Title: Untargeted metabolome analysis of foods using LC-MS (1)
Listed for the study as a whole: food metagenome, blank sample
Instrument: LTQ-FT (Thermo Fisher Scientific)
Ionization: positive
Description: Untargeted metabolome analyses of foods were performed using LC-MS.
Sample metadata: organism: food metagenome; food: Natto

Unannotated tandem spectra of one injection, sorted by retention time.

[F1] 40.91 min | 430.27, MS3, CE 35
mz: [270.0764, 298.0862, 316.1768, 343.0733, 367.2319, 385.1245, 394.2954, 395.1515, 412.1954, 413.1942]
ab: [8, 7, 14, 5, 4, 3, 10, 6, 100, 51]

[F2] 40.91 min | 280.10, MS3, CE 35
mz: [166.0882, 234.1342, 245.0913, 246.3510, 262.1247, 263.0975]
ab: [3, 5, 2, 2, 61, 100]

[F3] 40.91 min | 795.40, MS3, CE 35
mz: [599.3123, 620.3528, 648.4402, 666.3807, 678.2983, 696.3521, 749.5865, 759.4363, 767.5473, 777.4481]
ab: [16, 30, 58, 20, 10, 24, 11, 10, 22, 100]

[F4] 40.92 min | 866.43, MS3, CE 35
mz: [371.2435, 691.3683, 696.3771, 719.3679, 767.4251, 795.3750, 820.4798, 821.2885, 838.4733, 848.2507]
ab: [13, 23, 12, 36, 14, 12, 26, 17, 25, 100]

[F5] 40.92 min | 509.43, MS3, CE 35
mz: [196.1663, 224.0594, 229.1853, 263.1993, 281.2292, 378.1715, 396.3737, 463.4061, 491.3952, 492.5579]
ab: [56, 100, 9, 9, 38, 13, 27, 15, 84, 18]

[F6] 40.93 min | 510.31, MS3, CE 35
mz: [224.0958, 229.1665, 286.2172, 350.8701, 379.1738, 396.3271, 463.6895, 464.3199, 491.6210, 492.3140]
ab: [9, 24, 34, 4, 11, 5, 5, 97, 11, 100]

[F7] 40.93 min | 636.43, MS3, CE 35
mz: [296.1824, 468.3878, 490.6710, 508.3666, 520.5668, 523.2468, 537.2792, 582.1797, 608.7917, 619.3578]
ab: [80, 46, 35, 100, 45, 36, 82, 36, 97, 47]

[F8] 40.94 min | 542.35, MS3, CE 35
mz: [197.1315, 213.0768, 233.1438, 265.1628, 310.0258, 310.6318, 346.2402, 381.0151, 409.2928, 524.5190]
ab: [7, 7, 5, 3, 19, 7, 7, 21, 100, 6]

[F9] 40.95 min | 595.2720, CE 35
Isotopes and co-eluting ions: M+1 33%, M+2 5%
mz: [280.1190, 412.2169, 413.2480, 430.1938, 532.2494, 542.3062, 559.5339, 560.4017, 577.3764, 578.2990]
ab: [100, 77, 85, 97, 31, 30, 31, 90, 60, 91]

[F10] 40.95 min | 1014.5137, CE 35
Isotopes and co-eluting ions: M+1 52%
mz: [498.3963, 696.3811, 713.3925, 794.5013, 795.3907, 812.5005, 865.4200, 866.5013, 883.5045, 996.4283]
ab: [20, 15, 16, 50, 100, 46, 37, 83, 59, 31]

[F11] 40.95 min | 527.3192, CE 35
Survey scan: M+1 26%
mz: [229.2129, 242.1145, 286.1981, 299.1207, 379.0739, 464.2858, 491.7159, 492.3926, 509.4026, 510.3190]
ab: [8, 4, 16, 5, 3, 24, 7, 22, 100, 40]

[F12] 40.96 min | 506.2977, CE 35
mz: [213.0775, 231.0841, 276.1648, 277.2025, 294.1071, 321.2307, 341.1730, 393.2843, 488.1648, 489.2897]
ab: [11, 5, 41, 30, 100, 4, 80, 4, 16, 3]

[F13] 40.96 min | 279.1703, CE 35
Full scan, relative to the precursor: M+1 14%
mz: [85.9942, 120.0296, 166.0656, 233.1487, 261.0538, 262.1971]
ab: [25, 43, 100, 29, 19, 2]

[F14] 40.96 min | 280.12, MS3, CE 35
mz: [203.0614, 234.1061, 245.1501, 262.1531, 263.0865]
ab: [3, 5, 5, 72, 100]

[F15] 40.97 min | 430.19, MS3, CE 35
mz: [201.1817, 270.1917, 288.1938, 316.0903, 367.1940, 382.3106, 394.2077, 395.4184, 412.1901, 413.1757]
ab: [11, 5, 8, 16, 4, 6, 13, 6, 100, 58]

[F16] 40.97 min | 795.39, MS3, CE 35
mz: [551.3430, 599.4364, 620.3900, 648.4190, 666.3819, 696.3965, 749.3627, 767.4717, 776.7549, 777.4551]
ab: [12, 12, 47, 48, 27, 52, 12, 39, 21, 100]

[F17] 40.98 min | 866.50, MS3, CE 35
mz: [407.2268, 478.1927, 691.4464, 696.4447, 719.3531, 737.2313, 767.3290, 822.5484, 838.3572, 848.3962]
ab: [12, 15, 46, 15, 43, 16, 12, 16, 16, 100]

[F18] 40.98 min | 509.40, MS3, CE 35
mz: [196.1487, 224.0860, 263.2053, 281.1302, 286.3415, 378.2194, 396.3610, 463.4433, 491.3643, 492.4587]
ab: [47, 100, 11, 65, 3, 5, 45, 20, 64, 16]

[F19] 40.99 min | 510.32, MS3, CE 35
mz: [154.9693, 229.1788, 286.2159, 379.0057, 464.2140, 492.1400]
ab: [4, 20, 43, 9, 94, 100]

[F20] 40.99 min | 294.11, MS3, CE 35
mz: [276.1800, 277.1122]
ab: [100, 100]

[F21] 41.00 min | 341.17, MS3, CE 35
mz: [100.9154, 185.0679, 213.0383, 228.1075, 256.1671, 296.0607, 313.2598, 323.2812]
ab: [4, 29, 100, 6, 14, 8, 7, 15]

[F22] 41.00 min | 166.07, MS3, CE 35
mz: [119.9317, 149.0100]
ab: [100, 11]

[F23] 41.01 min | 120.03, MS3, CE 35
mz: [93.1610, 102.8587]
ab: [100, 68]

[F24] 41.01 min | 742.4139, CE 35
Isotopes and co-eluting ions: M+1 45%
mz: [323.2460, 351.2860, 436.3934, 464.3127, 532.3046, 629.4585, 724.3881]
ab: [4, 12, 17, 100, 8, 15, 3]

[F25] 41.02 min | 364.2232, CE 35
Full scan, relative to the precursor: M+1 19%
mz: [166.0486, 171.1015, 198.9821]
ab: [2, 16, 100]

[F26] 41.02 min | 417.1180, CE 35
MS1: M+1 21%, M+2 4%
mz: [255.0899]
ab: [100]

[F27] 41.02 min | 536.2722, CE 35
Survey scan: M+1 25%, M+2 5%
mz: [258.0072, 279.1994, 359.8759, 388.0894, 405.2083, 472.9993, 501.1183, 518.3655, 519.2701]
ab: [11, 13, 2, 18, 16, 8, 17, 100, 21]

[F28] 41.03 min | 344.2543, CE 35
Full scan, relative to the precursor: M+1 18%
mz: [185.0230, 199.1100, 212.9865, 227.0039, 326.1664]
ab: [11, 8, 100, 76, 4]

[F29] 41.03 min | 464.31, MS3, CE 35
mz: [252.1254, 323.2587, 351.2350, 367.2554, 375.2937, 436.3107, 446.3457]
ab: [4, 3, 43, 7, 2, 100, 10]

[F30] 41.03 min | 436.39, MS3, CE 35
mz: [138.0692, 237.2815, 252.1430, 254.1719, 265.0735, 269.4292, 323.3206, 339.2422, 351.3120, 419.4173]
ab: [2, 3, 2, 6, 6, 3, 22, 3, 100, 2]

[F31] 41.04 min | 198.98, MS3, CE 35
mz: [171.0789]
ab: [100]

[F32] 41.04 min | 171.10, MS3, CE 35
mz: [71.9761, 99.9921, 142.2408, 142.8922]
ab: [100, 6, 3, 17]

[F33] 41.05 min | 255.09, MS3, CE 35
mz: [136.9528, 144.9789, 157.2536, 165.1020, 180.9723, 184.9658, 199.0989, 209.0238, 227.0964, 237.1429]
ab: [46, 10, 4, 5, 4, 8, 100, 7, 69, 19]

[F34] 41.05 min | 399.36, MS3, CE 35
mz: [133.6692, 172.0612, 215.0354, 314.2387, 371.4449, 381.4105, 382.2238]
ab: [15, 99, 65, 63, 51, 100, 24]

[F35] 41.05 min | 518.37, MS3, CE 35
mz: [212.1319, 240.1302, 369.1880, 387.2944, 405.2866, 472.4030, 500.4280]
ab: [29, 96, 3, 100, 18, 8, 48]

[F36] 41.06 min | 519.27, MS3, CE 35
mz: [212.1547, 240.0608, 279.2627, 387.2661, 388.1136, 405.1451, 472.3084, 473.1581, 500.3775, 501.2206]
ab: [10, 46, 51, 38, 100, 7, 6, 20, 28, 86]

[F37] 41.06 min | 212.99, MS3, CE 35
mz: [185.1310]
ab: [100]

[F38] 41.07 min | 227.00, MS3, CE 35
mz: [199.0400]
ab: [100]

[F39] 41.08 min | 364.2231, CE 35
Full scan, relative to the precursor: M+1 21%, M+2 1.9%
mz: [166.0509, 170.9859, 198.9684]
ab: [3, 18, 100]

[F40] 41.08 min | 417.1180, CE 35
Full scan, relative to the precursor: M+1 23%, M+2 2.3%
mz: [255.0851]
ab: [100]

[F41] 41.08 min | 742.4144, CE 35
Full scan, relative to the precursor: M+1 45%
mz: [323.2764, 351.2018, 436.4308, 464.3124, 532.2939, 629.4395, 724.5385]
ab: [3, 10, 17, 100, 6, 15, 2]

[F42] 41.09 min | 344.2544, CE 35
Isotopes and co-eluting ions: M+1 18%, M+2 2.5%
mz: [184.9899, 199.0667, 213.0585, 227.0049, 326.1416]
ab: [14, 4, 100, 53, 5]

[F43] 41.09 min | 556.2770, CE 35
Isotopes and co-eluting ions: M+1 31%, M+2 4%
mz: [246.0907, 262.2912, 263.1449, 277.1304, 280.1198, 391.1464, 443.2339, 511.2203, 538.3577, 539.2762]
ab: [10, 13, 22, 12, 100, 65, 9, 23, 27, 31]

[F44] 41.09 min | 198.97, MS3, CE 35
mz: [171.0873]
ab: [100]

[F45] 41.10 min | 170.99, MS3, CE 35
mz: [71.9651, 99.8964, 110.5349, 142.6376]
ab: [100, 9, 3, 18]

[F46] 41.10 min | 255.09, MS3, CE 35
mz: [136.9973, 144.9424, 157.1217, 165.0964, 185.0067, 199.0818, 209.1216, 211.1558, 227.1064, 237.0637]
ab: [39, 12, 4, 2, 5, 100, 6, 6, 63, 21]

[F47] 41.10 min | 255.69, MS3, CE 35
mz: [136.9306, 145.0488, 157.1143, 185.0876, 199.0226, 209.0981, 211.1875, 213.1198, 227.1223, 237.1221]
ab: [44, 11, 5, 7, 100, 4, 3, 2, 48, 22]

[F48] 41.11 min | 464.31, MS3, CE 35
mz: [252.0909, 323.3692, 339.3080, 351.1678, 365.3040, 367.2561, 395.2870, 436.3797, 446.4238]
ab: [8, 2, 2, 44, 4, 6, 3, 100, 11]

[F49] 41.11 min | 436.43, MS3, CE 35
mz: [138.1135, 237.0917, 254.0817, 265.2663, 323.2886, 339.0857, 351.2592, 419.4091]
ab: [3, 2, 3, 4, 21, 4, 100, 5]

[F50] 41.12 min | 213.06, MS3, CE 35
mz: [185.0391]
ab: [100]

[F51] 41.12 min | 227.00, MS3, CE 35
mz: [199.0706]
ab: [100]

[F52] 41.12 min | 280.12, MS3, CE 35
mz: [166.1271, 234.0721, 245.1312, 262.2528, 263.1164]
ab: [3, 4, 9, 83, 100]

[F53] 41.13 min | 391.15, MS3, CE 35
mz: [248.9909, 256.0880, 261.1111, 276.2188, 277.0727, 278.1494, 306.0981, 312.0751, 363.1382, 373.3772]
ab: [23, 5, 2, 13, 100, 22, 3, 5, 13, 3]

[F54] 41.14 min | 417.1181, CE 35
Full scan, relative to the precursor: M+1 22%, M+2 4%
mz: [255.0719]
ab: [100]

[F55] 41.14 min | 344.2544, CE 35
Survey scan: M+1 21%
mz: [185.1416, 199.1522, 212.9800, 226.9863, 326.0399]
ab: [13, 3, 100, 30, 3]

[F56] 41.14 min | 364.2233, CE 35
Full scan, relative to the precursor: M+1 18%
mz: [166.0116, 171.0431, 199.0540, 247.0784]
ab: [2, 17, 100, 7]

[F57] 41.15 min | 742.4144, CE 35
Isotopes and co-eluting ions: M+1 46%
mz: [279.1743, 323.2583, 351.2549, 436.3143, 464.3123, 532.2722, 568.3508, 629.3851, 724.4974]
ab: [2, 3, 10, 16, 100, 6, 3, 14, 3]

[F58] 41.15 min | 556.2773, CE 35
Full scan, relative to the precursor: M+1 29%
mz: [246.1181, 263.0966, 277.0585, 280.1764, 328.2456, 391.1913, 511.3616, 537.5521, 538.4758, 539.2753]
ab: [12, 22, 12, 100, 14, 68, 19, 20, 43, 33]

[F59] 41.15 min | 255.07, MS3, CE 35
mz: [137.0184, 144.9959, 181.1176, 183.0420, 185.0004, 199.0168, 209.0432, 210.0384, 227.0971, 237.1878]
ab: [48, 12, 4, 4, 5, 100, 5, 3, 58, 26]

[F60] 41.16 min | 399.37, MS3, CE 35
mz: [215.2396, 314.4980, 336.2287, 340.1064, 351.3756, 381.1812, 394.3070]
ab: [72, 100, 23, 43, 75, 51, 40]
